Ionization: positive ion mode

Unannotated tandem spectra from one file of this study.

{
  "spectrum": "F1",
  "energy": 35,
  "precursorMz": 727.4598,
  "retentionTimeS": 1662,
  "peak_mz": [727.450, 641.313, 709.490],
  "intensity": [100, 3, 1]
}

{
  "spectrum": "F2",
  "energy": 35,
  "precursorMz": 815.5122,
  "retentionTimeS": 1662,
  "peak_mz": [815.471, 814.699],
  "intensity": [100, 1]
}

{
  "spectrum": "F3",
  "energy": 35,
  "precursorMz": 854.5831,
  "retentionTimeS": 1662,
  "peak_mz": [837.603, 837.501, 838.607, 291.240, 838.503, 597.513, 599.527, 335.268, 291.219, 598.517, 711.451, 597.452, 837.431, 837.682, 793.573, 571.492, 335.242, 711.372, 599.465, 247.211],
  "intensity": [100, 72, 19, 16, 14, 12, 9, 8, 8, 8, 7, 7, 7, 6, 5, 5, 5, 4, 4, 4]
}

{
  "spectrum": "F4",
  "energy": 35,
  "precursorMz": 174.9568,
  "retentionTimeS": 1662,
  "peak_mz": [133.927, 132.084, 133.971],
  "intensity": [100, 6, 5]
}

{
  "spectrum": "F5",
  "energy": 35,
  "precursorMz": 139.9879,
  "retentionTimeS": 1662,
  "peak_mz": [98.949, 98.953],
  "intensity": [100, 53]
}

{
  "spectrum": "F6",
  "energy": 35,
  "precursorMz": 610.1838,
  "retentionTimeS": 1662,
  "peak_mz": [356.082, 356.053, 299.070, 285.017, 268.986, 221.089, 577.152, 299.048, 371.114, 415.052, 577.094, 281.059, 239.101, 284.997, 267.006, 489.075, 286.018, 268.967, 371.084, 415.016, 221.076, 592.389, 281.039, 373.093, 489.030, 266.988, 239.085, 592.328],
  "intensity": [100, 59, 36, 26, 23, 23, 22, 19, 18, 18, 15, 14, 14, 14, 13, 11, 11, 11, 11, 11, 9, 9, 8, 8, 7, 7, 6, 6]
}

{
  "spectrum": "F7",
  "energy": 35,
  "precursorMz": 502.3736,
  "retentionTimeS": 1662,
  "peak_mz": [485.366, 359.218, 485.402],
  "intensity": [100, 8, 6]
}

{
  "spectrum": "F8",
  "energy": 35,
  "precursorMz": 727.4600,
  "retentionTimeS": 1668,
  "peak_mz": [727.459, 641.291],
  "intensity": [100, 4]
}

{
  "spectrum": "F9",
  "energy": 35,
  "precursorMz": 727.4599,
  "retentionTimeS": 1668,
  "peak_mz": [641.303, 601.226, 706.295],
  "intensity": [100, 23, 15]
}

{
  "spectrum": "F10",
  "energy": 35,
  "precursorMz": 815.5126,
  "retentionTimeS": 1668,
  "peak_mz": [729.351],
  "intensity": [100]
}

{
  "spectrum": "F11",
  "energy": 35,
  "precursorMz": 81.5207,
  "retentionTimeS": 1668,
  "peak_mz": [79.018, 70.013, 56.965, 61.008],
  "intensity": [100, 43, 16, 6]
}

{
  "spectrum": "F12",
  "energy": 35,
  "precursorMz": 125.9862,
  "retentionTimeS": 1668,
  "peak_mz": [84.906],
  "intensity": [100]
}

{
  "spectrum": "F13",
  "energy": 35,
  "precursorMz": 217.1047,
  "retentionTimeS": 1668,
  "peak_mz": [193.911, 193.900, 176.905, 194.917, 176.958, 176.005, 176.948, 194.005, 194.906, 194.016, 203.907, 203.895, 193.993, 189.101, 80.949, 194.991, 189.090],
  "intensity": [100, 91, 74, 22, 22, 19, 19, 11, 11, 6, 6, 6, 5, 5, 5, 5, 5]
}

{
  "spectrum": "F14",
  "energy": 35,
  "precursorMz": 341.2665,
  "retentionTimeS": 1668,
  "peak_mz": [324.987, 300.878, 318.888, 272.944, 325.987, 341.266, 299.944, 324.174, 317.852, 317.955, 173.078, 318.174, 323.170, 300.127, 296.178, 249.117, 133.086, 295.932, 282.905, 318.138, 336.185, 219.123, 335.863, 299.841, 323.276, 103.039, 299.878, 325.186],
  "intensity": [100, 96, 43, 28, 23, 23, 16, 13, 12, 10, 9, 9, 7, 6, 5, 5, 5, 5, 5, 5, 5, 5, 5, 5, 4, 4, 4, 4]
}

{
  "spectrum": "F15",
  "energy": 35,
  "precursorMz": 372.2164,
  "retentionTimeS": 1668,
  "peak_mz": [350.203, 350.705, 327.201, 262.125, 356.070, 249.117, 355.196, 313.199, 365.148, 321.122, 357.068, 277.096, 218.098, 233.070, 240.112, 351.206, 133.086, 196.086, 220.934, 227.104],
  "intensity": [100, 34, 29, 14, 14, 13, 13, 9, 9, 8, 8, 7, 7, 7, 7, 7, 5, 5, 4, 4]
}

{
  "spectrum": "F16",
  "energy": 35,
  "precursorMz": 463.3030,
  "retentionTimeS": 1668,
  "peak_mz": [337.173, 337.147, 377.207, 199.098, 377.176, 215.094, 199.087, 338.176, 243.126, 337.194, 215.081, 338.150],
  "intensity": [100, 56, 25, 18, 15, 11, 7, 7, 6, 5, 5, 4]
}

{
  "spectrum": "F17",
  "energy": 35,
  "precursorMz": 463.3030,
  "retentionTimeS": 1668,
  "peak_mz": [337.173, 377.207, 199.098, 377.176, 215.094, 338.176, 199.087, 243.126, 338.150, 171.141, 215.081, 378.211, 337.130],
  "intensity": [100, 22, 19, 13, 12, 10, 8, 8, 6, 5, 5, 5, 4]
}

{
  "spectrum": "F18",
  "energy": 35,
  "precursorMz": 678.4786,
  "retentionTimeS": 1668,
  "peak_mz": [661.483, 662.487, 291.240, 535.334, 662.416, 661.538, 291.219, 335.269, 535.282, 617.454],
  "intensity": [100, 10, 10, 8, 7, 6, 5, 5, 5, 4]
}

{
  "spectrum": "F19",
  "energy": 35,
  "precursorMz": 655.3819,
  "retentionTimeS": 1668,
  "peak_mz": [529.373, 554.302, 311.294, 637.393, 485.347, 514.270, 637.488, 655.383, 555.305, 569.273, 638.492, 376.203, 375.199, 283.263, 312.298, 403.233, 553.299, 287.147, 530.377, 359.206, 611.347, 513.268, 515.273, 271.152, 288.150, 243.120, 638.396, 570.280],
  "intensity": [100, 54, 53, 37, 29, 28, 28, 24, 23, 18, 18, 14, 14, 14, 12, 12, 12, 11, 11, 11, 10, 9, 8, 8, 7, 6, 6, 6]
}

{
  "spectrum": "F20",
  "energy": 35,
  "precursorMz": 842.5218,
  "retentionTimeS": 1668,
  "peak_mz": [796.516, 586.281, 478.329, 797.519, 502.329, 575.503, 562.282, 783.528, 737.442, 587.285, 479.332],
  "intensity": [100, 45, 42, 22, 19, 17, 8, 8, 8, 6, 6]
}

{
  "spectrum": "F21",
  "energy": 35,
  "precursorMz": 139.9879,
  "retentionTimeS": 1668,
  "peak_mz": [98.968],
  "intensity": [100]
}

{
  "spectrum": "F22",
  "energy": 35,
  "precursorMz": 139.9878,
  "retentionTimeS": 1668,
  "peak_mz": [98.991, 98.985],
  "intensity": [100, 94]
}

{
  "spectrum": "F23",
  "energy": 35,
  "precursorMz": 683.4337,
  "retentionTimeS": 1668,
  "peak_mz": [597.352, 597.290, 429.105, 419.240, 557.317, 429.067, 557.262, 419.204, 359.040, 331.183, 435.236, 611.368, 287.155, 463.270, 271.159, 355.081, 243.126, 611.305, 435.198, 463.227, 391.207, 359.012, 315.186, 331.158],
  "intensity": [100, 70, 58, 41, 40, 35, 26, 25, 22, 20, 18, 17, 16, 15, 14, 14, 14, 12, 11, 11, 10, 8, 8, 7]
}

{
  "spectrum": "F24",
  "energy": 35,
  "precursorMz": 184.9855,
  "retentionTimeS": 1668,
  "peak_mz": [140.999, 161.974, 179.985, 179.975, 182.027, 182.017],
  "intensity": [100, 16, 6, 5, 5, 4]
}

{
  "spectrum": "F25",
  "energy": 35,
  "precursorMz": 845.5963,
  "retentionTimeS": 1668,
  "peak_mz": [845.597, 645.419, 773.428, 283.263],
  "intensity": [100, 1, 1, 1]
}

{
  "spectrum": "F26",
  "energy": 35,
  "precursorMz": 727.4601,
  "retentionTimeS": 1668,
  "peak_mz": [641.381, 641.313, 463.270, 601.347, 463.228, 601.284, 375.212, 479.265, 287.155, 655.398, 507.299, 655.326, 479.222, 507.251, 375.181, 435.236, 271.159, 243.126, 642.386, 331.183, 315.187],
  "intensity": [100, 68, 23, 17, 15, 12, 12, 10, 10, 10, 9, 8, 7, 6, 6, 6, 6, 6, 5, 5, 5]
}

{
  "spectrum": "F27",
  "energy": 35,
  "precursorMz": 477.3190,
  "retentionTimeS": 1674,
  "peak_mz": [337.162, 477.320, 377.194, 199.094, 346.876, 433.256, 364.887, 215.089, 419.226, 351.141, 344.875, 338.165, 460.283, 362.886, 459.280, 389.178, 347.970, 243.120, 454.789, 365.981],
  "intensity": [100, 71, 21, 16, 16, 14, 14, 11, 11, 10, 9, 9, 9, 8, 7, 6, 6, 6, 5, 4]
}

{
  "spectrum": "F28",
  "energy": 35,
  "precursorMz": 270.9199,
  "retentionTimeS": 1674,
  "peak_mz": [229.900, 229.886, 247.895, 247.912, 165.095, 230.883, 121.067, 248.892, 230.898, 209.124, 89.061, 229.935, 209.111, 188.924, 248.909, 188.913, 229.952, 229.920, 249.126, 249.109, 133.089, 265.905, 265.923, 247.946, 247.963, 229.095, 229.081, 177.117],
  "intensity": [100, 98, 80, 78, 55, 27, 27, 23, 22, 22, 21, 20, 20, 19, 17, 17, 16, 16, 16, 15, 15, 13, 13, 11, 8, 7, 7, 6]
}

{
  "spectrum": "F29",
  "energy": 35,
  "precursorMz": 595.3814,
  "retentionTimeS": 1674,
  "peak_mz": [509.293, 469.259, 464.822, 469.217, 482.835, 464.780, 331.183, 482.790, 243.126, 509.245, 331.158, 375.211, 523.310, 347.179, 199.098, 510.298, 271.159, 287.155, 243.111, 375.181, 347.152, 523.260, 474.852, 566.798, 227.130, 510.249, 271.140, 315.187],
  "intensity": [100, 59, 47, 36, 31, 30, 28, 20, 18, 16, 15, 12, 11, 11, 10, 10, 9, 9, 8, 8, 7, 7, 7, 6, 6, 6, 5, 5]
}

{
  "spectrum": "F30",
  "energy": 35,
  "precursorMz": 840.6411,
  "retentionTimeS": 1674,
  "peak_mz": [823.540, 692.746, 690.750, 542.820, 359.279, 271.227, 585.488, 824.544, 794.532, 711.085, 772.492, 772.718, 586.492, 277.217, 557.458, 597.487, 474.835, 641.450, 583.475, 571.469, 291.232, 639.497, 584.477, 692.673, 761.402, 819.695, 559.471, 691.750],
  "intensity": [100, 96, 87, 66, 59, 50, 42, 39, 39, 36, 22, 21, 17, 16, 15, 15, 15, 13, 13, 13, 12, 12, 11, 11, 11, 11, 10, 10]
}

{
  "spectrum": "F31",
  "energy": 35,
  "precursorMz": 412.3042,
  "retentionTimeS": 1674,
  "peak_mz": [403.298, 403.800, 404.304, 319.195, 337.205, 282.905, 382.767, 240.031, 301.141, 397.298],
  "intensity": [100, 47, 16, 16, 9, 8, 8, 5, 5, 5]
}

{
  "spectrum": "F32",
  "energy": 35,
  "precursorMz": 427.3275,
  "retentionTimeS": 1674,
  "peak_mz": [418.322, 315.180, 418.823, 411.310, 417.816, 411.223, 427.329, 417.315, 419.326, 301.141, 316.056, 271.154, 201.123, 300.191, 228.134, 386.218, 316.184, 197.128, 383.228, 264.268, 173.128, 169.133, 385.902, 344.875, 410.240, 339.095, 288.052, 225.043],
  "intensity": [100, 49, 44, 23, 17, 17, 12, 11, 11, 10, 10, 9, 9, 8, 8, 8, 7, 7, 6, 6, 6, 6, 5, 5, 5, 5, 5, 5]
}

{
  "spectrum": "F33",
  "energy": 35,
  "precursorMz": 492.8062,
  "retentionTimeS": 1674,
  "peak_mz": [344.876, 362.886, 381.189, 380.897, 492.806, 470.232, 385.902, 469.224, 243.120, 421.220, 214.918, 469.727],
  "intensity": [100, 92, 22, 19, 18, 12, 11, 7, 6, 6, 5, 4]
}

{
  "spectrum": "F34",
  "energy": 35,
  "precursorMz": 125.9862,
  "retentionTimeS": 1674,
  "peak_mz": [84.870],
  "intensity": [100]
}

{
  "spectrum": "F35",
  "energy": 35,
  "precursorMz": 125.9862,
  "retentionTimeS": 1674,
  "peak_mz": [84.909],
  "intensity": [100]
}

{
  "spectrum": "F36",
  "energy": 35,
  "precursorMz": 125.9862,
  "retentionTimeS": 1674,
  "peak_mz": [84.916],
  "intensity": [100]
}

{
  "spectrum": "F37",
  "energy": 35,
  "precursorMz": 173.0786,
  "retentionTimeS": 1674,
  "peak_mz": [132.903, 132.929, 147.033, 130.933, 155.081, 132.081, 145.101, 131.086, 129.022, 131.930, 100.112, 128.143, 131.904, 137.071, 115.964, 130.982, 133.064, 121.957, 154.086, 151.024, 159.104, 131.002, 95.060, 88.952, 129.979, 155.070, 117.070],
  "intensity": [100, 48, 35, 26, 19, 19, 14, 12, 12, 10, 10, 9, 9, 8, 7, 7, 7, 7, 7, 6, 6, 6, 5, 5, 5, 5, 4]
}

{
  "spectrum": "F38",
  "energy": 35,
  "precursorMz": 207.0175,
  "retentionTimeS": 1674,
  "peak_mz": [165.886, 166.886],
  "intensity": [100, 12]
}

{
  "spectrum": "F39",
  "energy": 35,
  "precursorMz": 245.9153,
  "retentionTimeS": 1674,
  "peak_mz": [204.888, 222.898, 227.122, 245.914, 117.085, 228.124, 206.011, 200.926, 222.991, 240.909, 156.101, 141.983, 204.980, 139.987, 186.007, 205.892, 161.064, 219.017, 228.086, 218.092, 181.097, 202.097, 167.100, 202.922, 209.055, 201.007, 136.075],
  "intensity": [100, 50, 47, 37, 22, 20, 13, 11, 10, 9, 7, 7, 6, 6, 6, 5, 5, 5, 5, 4, 4, 4, 4, 4, 4, 4, 4]
}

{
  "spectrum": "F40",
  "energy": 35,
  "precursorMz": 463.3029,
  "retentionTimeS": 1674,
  "peak_mz": [377.207, 199.098, 377.176, 215.094, 338.176, 298.993, 317.004, 199.086, 243.126, 421.863, 338.150, 337.194, 298.971, 215.081, 316.980, 378.212, 280.981, 421.826, 398.846, 335.015, 422.860, 243.110, 380.834, 433.349, 155.070, 171.066, 127.038, 171.141],
  "intensity": [100, 64, 59, 38, 34, 33, 28, 26, 25, 22, 19, 18, 18, 17, 15, 15, 15, 13, 13, 13, 12, 12, 11, 11, 9, 9, 8, 8]
}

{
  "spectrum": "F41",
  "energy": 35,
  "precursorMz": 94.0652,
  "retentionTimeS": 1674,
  "peak_mz": [71.029, 83.037, 80.034, 82.014, 62.024, 92.043],
  "intensity": [100, 54, 32, 26, 14, 9]
}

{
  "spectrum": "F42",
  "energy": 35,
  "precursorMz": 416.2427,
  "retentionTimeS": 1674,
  "peak_mz": [394.229, 394.731, 345.976, 398.299, 346.974, 399.222, 344.976, 371.227, 293.144, 395.232, 284.138, 262.125, 399.302, 277.096, 365.149, 233.070, 306.151, 240.112, 327.966, 290.136, 321.122, 409.174, 218.099, 196.085],
  "intensity": [100, 40, 31, 25, 18, 14, 12, 10, 8, 8, 7, 7, 7, 7, 7, 7, 6, 6, 6, 5, 5, 5, 5, 4]
}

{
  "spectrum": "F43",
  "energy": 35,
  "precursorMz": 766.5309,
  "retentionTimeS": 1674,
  "peak_mz": [749.543, 750.546, 291.240, 750.460, 335.268, 291.219, 623.393, 705.513, 749.609, 623.327, 335.243],
  "intensity": [100, 17, 13, 12, 7, 7, 7, 5, 5, 5, 4]
}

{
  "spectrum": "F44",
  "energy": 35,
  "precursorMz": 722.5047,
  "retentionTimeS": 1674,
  "peak_mz": [706.516, 291.240, 706.438, 579.363, 335.268, 291.219, 579.304, 661.483, 335.243, 617.454, 661.412, 247.212, 397.256, 617.390, 309.200, 317.257, 299.194, 397.288, 353.200, 265.171, 573.424, 235.138, 247.195, 309.177, 292.243, 279.166, 255.165, 580.366],
  "intensity": [100, 72, 72, 43, 40, 38, 30, 28, 22, 20, 20, 17, 16, 13, 13, 10, 9, 9, 8, 8, 8, 8, 8, 7, 7, 7, 7, 6]
}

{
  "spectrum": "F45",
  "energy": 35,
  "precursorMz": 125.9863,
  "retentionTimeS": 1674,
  "peak_mz": [84.879],
  "intensity": [100]
}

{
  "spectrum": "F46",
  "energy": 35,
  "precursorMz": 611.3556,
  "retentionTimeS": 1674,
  "peak_mz": [356.082, 355.081, 356.054, 355.053, 357.080, 357.051, 285.017, 286.018, 284.998, 542.844, 578.152, 299.070, 268.985, 570.227, 285.997, 542.791, 239.100],
  "intensity": [100, 89, 60, 54, 42, 26, 16, 9, 8, 7, 7, 7, 6, 6, 5, 5, 5]
}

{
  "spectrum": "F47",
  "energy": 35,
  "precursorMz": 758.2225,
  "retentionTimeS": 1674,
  "peak_mz": [299.062, 503.107, 429.089, 359.029, 415.037, 281.051, 355.070, 266.999, 504.108, 283.030, 610.808, 344.976, 300.062, 430.089, 283.263, 341.018, 324.987, 741.536, 416.037, 360.029, 285.010],
  "intensity": [100, 64, 47, 36, 30, 25, 18, 18, 16, 13, 12, 11, 11, 9, 9, 8, 7, 5, 5, 5, 4]
}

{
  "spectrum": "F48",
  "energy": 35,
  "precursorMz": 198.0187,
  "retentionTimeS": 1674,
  "peak_mz": [175.915, 170.024, 157.905, 156.991, 198.019, 139.988, 185.911, 188.034, 175.001, 174.990, 157.975, 174.900, 157.987],
  "intensity": [100, 67, 54, 52, 36, 27, 16, 9, 7, 6, 6, 5, 4]
}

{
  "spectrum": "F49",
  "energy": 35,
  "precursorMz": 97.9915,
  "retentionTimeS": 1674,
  "peak_mz": [56.965, 97.992],
  "intensity": [100, 63]
}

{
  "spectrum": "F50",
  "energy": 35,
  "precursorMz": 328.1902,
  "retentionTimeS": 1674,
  "peak_mz": [306.177, 283.175, 306.679, 205.091, 218.098, 321.122, 277.096, 133.086, 196.086, 233.070, 265.120, 183.078, 305.861, 174.072, 284.164, 311.170, 161.065, 287.850, 307.180, 177.112, 247.206],
  "intensity": [100, 33, 31, 27, 23, 18, 14, 13, 12, 10, 9, 8, 8, 7, 7, 6, 5, 5, 5, 4, 4]
}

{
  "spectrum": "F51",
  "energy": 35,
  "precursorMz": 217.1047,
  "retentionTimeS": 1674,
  "peak_mz": [193.906, 176.901, 194.911, 176.001, 176.953, 194.010, 203.901, 193.999],
  "intensity": [100, 79, 26, 11, 10, 5, 5, 4]
}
